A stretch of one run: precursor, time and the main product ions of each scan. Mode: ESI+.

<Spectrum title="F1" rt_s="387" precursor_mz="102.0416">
<x>56.965 70.013 79.018 88.023</x>
<y>100 11 49 17</y>
</Spectrum>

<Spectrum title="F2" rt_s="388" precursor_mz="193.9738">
<x>58.066 107.049 135.044</x>
<y>30 21 100</y>
</Spectrum>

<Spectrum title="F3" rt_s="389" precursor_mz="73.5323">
<x>56.050 56.058 57.034 71.588</x>
<y>100 13 18 9</y>
</Spectrum>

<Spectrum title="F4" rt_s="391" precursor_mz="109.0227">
<x>56.965 67.055 77.002 81.071 86.007 95.012 98.014 109.022</x>
<y>22 20 14 5 100 5 31 8</y>
</Spectrum>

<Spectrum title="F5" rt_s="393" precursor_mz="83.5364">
<x>55.335 56.050</x>
<y>24 100</y>
</Spectrum>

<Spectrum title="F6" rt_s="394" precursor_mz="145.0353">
<x>60.987 62.930 78.997 84.960 97.008 103.956 104.009 121.966 122.019 140.029 145.035</x>
<y>3 12 6 3 13 4 4 29 100 4 26</y>
</Spectrum>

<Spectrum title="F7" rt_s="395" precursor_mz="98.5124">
<x>56.965 57.045 70.066</x>
<y>100 4 7</y>
</Spectrum>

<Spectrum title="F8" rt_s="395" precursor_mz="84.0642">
<x>56.050</x>
<y>100</y>
</Spectrum>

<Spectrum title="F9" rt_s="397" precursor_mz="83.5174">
<x>56.050 58.930 59.008</x>
<y>100 26 23</y>
</Spectrum>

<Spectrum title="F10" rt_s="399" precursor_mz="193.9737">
<x>58.066 107.049 135.044 170.957</x>
<y>27 17 100 4</y>
</Spectrum>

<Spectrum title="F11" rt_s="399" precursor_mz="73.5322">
<x>50.638 54.595 56.050 56.058 57.034 57.070 60.559 66.259 71.588 71.591</x>
<y>7 7 100 17 35 10 7 7 7 9</y>
</Spectrum>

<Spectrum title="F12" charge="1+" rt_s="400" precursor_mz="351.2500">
<x>65.983 79.938 81.892 90.977 125.002 220.934 236.116 282.906 300.915 351.250</x>
<y>2 3 3 46 3 6 3 22 5 100</y>
</Spectrum>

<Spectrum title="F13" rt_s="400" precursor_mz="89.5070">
<x>61.029 70.066 72.045 72.081</x>
<y>6 4 6 100</y>
</Spectrum>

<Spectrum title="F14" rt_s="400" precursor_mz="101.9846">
<x>56.965 70.013 70.897 79.018 88.023</x>
<y>100 14 4 41 19</y>
</Spectrum>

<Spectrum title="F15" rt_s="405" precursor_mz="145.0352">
<x>60.987 62.930 78.997 84.960 97.008 103.956 104.009 121.966 122.019 140.030 145.035</x>
<y>4 16 5 5 13 5 4 37 100 4 24</y>
</Spectrum>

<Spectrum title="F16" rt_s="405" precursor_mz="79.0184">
<x>55.746 61.011 61.973 62.019 63.998 69.457 71.001 79.022</x>
<y>5 12 5 5 44 6 16 100</y>
</Spectrum>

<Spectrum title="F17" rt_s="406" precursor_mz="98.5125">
<x>56.965 70.066</x>
<y>100 8</y>
</Spectrum>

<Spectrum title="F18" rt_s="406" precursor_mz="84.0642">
<x>56.050</x>
<y>100</y>
</Spectrum>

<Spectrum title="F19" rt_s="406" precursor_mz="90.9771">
<x>64.327 65.039 70.211 70.215 86.469</x>
<y>18 24 38 100 15</y>
</Spectrum>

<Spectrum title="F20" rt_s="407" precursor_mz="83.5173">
<x>55.096 56.050 59.280 69.903 71.298</x>
<y>22 100 25 25 45</y>
</Spectrum>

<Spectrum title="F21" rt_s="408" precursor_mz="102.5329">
<x>56.965 70.013 70.877 79.018 88.024</x>
<y>100 11 7 38 22</y>
</Spectrum>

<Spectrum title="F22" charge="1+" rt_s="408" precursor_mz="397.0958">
<x>56.965 65.039 91.055 131.038 149.048 197.012 253.074 271.085 276.090 279.054 297.064 302.070 320.079 397.095</x>
<y>14 3 100 4 8 7 21 9 5 13 22 5 6 20</y>
</Spectrum>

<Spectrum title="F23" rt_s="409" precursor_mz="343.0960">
<x>56.965 129.022 131.038 147.033 149.048 197.012 235.064 253.074 271.085 276.090 279.053 297.064 302.069 320.080</x>
<y>71 11 23 11 45 28 12 92 39 24 66 100 32 24</y>
</Spectrum>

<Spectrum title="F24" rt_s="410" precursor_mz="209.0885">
<x>56.965 57.071 84.960 85.963 102.970 125.986 126.990 143.997 145.000 167.013</x>
<y>8 6 100 19 14 12 7 20 10 8</y>
</Spectrum>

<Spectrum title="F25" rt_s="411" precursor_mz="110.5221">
<x>56.965 60.045 69.045 72.938 77.999 79.018 87.004 88.005 88.023 90.948 96.010 97.010 97.029 99.014</x>
<y>10 5 3 6 13 4 100 19 9 3 11 10 3 6</y>
</Spectrum>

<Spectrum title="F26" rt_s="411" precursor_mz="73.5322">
<x>53.059 56.050 57.034 62.027 64.190 71.188</x>
<y>10 100 34 8 8 33</y>
</Spectrum>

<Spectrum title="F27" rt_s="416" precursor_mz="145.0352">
<x>60.987 62.930 78.998 84.960 97.008 103.956 104.009 121.966 122.019 140.030 145.035</x>
<y>4 26 6 5 13 6 3 57 100 4 25</y>
</Spectrum>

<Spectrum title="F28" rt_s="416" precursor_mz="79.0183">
<x>59.713 61.011 61.917 62.060 63.998 71.567 79.022</x>
<y>6 25 6 5 57 13 100</y>
</Spectrum>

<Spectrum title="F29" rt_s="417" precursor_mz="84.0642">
<x>56.050</x>
<y>100</y>
</Spectrum>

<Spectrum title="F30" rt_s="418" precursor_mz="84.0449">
<x>56.050 84.045</x>
<y>23 100</y>
</Spectrum>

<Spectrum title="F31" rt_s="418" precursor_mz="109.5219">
<x>72.937 77.999 86.007 87.004 96.010</x>
<y>3 11 4 100 12</y>
</Spectrum>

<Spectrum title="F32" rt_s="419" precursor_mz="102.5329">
<x>56.965 70.013 79.018 88.023</x>
<y>100 11 32 12</y>
</Spectrum>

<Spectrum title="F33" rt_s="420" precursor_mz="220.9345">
<x>56.965 57.071 90.977 174.985 198.001</x>
<y>9 12 100 16 8</y>
</Spectrum>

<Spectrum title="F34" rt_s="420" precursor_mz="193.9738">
<x>58.066 107.049 135.044</x>
<y>27 17 100</y>
</Spectrum>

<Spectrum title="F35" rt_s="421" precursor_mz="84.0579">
<x>56.050 75.095 84.056</x>
<y>94 3 100</y>
</Spectrum>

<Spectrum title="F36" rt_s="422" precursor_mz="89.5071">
<x>61.029 70.066 72.045 72.081</x>
<y>5 3 10 100</y>
</Spectrum>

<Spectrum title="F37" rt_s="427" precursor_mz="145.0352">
<x>62.930 78.997 84.960 97.008 103.956 121.966 122.019 140.030 145.035</x>
<y>40 9 7 13 12 87 100 5 27</y>
</Spectrum>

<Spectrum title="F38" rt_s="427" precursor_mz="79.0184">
<x>59.101 61.011 63.998 70.888 71.000 71.003 79.022</x>
<y>5 36 56 6 7 13 100</y>
</Spectrum>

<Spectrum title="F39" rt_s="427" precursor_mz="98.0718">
<x>56.965 57.045 98.072</x>
<y>100 5 65</y>
</Spectrum>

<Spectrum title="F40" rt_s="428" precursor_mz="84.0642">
<x>56.050 70.926 70.930</x>
<y>100 6 6</y>
</Spectrum>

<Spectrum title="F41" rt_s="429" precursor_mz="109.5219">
<x>72.938 77.999 86.007 87.004 96.010 98.014</x>
<y>4 12 4 100 12 3</y>
</Spectrum>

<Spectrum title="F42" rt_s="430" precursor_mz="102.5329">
<x>56.965 70.013 79.018 88.023</x>
<y>100 10 39 14</y>
</Spectrum>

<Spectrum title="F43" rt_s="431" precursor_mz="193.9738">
<x>58.066 107.049 135.044 176.070</x>
<y>28 18 100 3</y>
</Spectrum>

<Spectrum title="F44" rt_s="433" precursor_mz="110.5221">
<x>56.966 60.045 69.045 72.938 77.999 79.018 87.004 88.005 88.023 90.948 96.010 97.010 99.014</x>
<y>7 4 4 7 13 4 100 25 9 5 13 14 7</y>
</Spectrum>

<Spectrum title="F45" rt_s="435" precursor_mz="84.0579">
<x>56.050 67.055 84.056</x>
<y>100 3 88</y>
</Spectrum>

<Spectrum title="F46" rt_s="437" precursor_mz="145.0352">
<x>62.930 84.960 97.008 103.956 121.966 122.019 145.035</x>
<y>44 6 11 17 100 81 19</y>
</Spectrum>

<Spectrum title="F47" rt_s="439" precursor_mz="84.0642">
<x>56.050 64.073 71.893</x>
<y>100 3 4</y>
</Spectrum>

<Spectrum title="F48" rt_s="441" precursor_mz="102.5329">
<x>56.965 70.013 79.018 88.023</x>
<y>100 8 36 19</y>
</Spectrum>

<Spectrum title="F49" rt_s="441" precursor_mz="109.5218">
<x>72.937 77.999 86.007 87.004 96.010 98.014</x>
<y>4 12 3 100 11 3</y>
</Spectrum>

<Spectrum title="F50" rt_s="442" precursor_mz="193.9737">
<x>58.066 107.049 135.044 152.947</x>
<y>25 18 100 3</y>
</Spectrum>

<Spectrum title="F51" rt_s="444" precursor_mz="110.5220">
<x>56.965 60.045 69.045 72.938 77.999 87.004 88.005 88.023 90.948 96.010 97.010 99.014</x>
<y>7 3 6 6 14 100 34 7 4 12 16 7</y>
</Spectrum>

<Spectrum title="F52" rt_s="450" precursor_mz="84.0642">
<x>56.050 67.055 71.896</x>
<y>100 3 4</y>
</Spectrum>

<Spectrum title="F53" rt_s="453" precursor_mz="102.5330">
<x>56.965 70.013 79.018 88.024</x>
<y>100 10 37 18</y>
</Spectrum>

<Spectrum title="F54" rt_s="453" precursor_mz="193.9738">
<x>58.066 107.049 135.044 152.947 176.071</x>
<y>24 15 100 4 5</y>
</Spectrum>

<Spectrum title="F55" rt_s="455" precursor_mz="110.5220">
<x>56.966 69.045 72.938 77.999 87.004 88.005 88.023 90.948 96.010 97.010 99.014</x>
<y>6 5 6 12 100 36 6 4 13 19 8</y>
</Spectrum>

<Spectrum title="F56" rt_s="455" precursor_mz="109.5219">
<x>69.045 72.938 77.999 86.007 87.004 96.010 98.014</x>
<y>4 4 13 6 100 11 5</y>
</Spectrum>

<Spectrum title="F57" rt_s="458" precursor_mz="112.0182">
<x>56.966 61.040 70.899 70.902 77.013 84.081 89.002 95.024 98.007 101.011 112.018</x>
<y>12 5 7 3 11 4 100 3 58 3 25</y>
</Spectrum>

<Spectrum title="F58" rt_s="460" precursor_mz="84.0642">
<x>56.050 67.055 71.897 77.985</x>
<y>100 5 5 3</y>
</Spectrum>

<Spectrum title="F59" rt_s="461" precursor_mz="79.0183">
<x>57.948 61.011 63.998 71.863 79.022</x>
<y>5 10 62 5 100</y>
</Spectrum>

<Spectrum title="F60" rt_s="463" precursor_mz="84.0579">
<x>56.050 78.984 84.056</x>
<y>81 3 100</y>
</Spectrum>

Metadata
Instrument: Q Exactive Plus
Material: backyard soil
Setting: city: Harrah
Method: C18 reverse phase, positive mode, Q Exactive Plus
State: OK
Extract: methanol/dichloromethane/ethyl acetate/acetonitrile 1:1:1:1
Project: Universtiy of Oklahoma USA soils 2019
Tags: soil, citizen science
Repository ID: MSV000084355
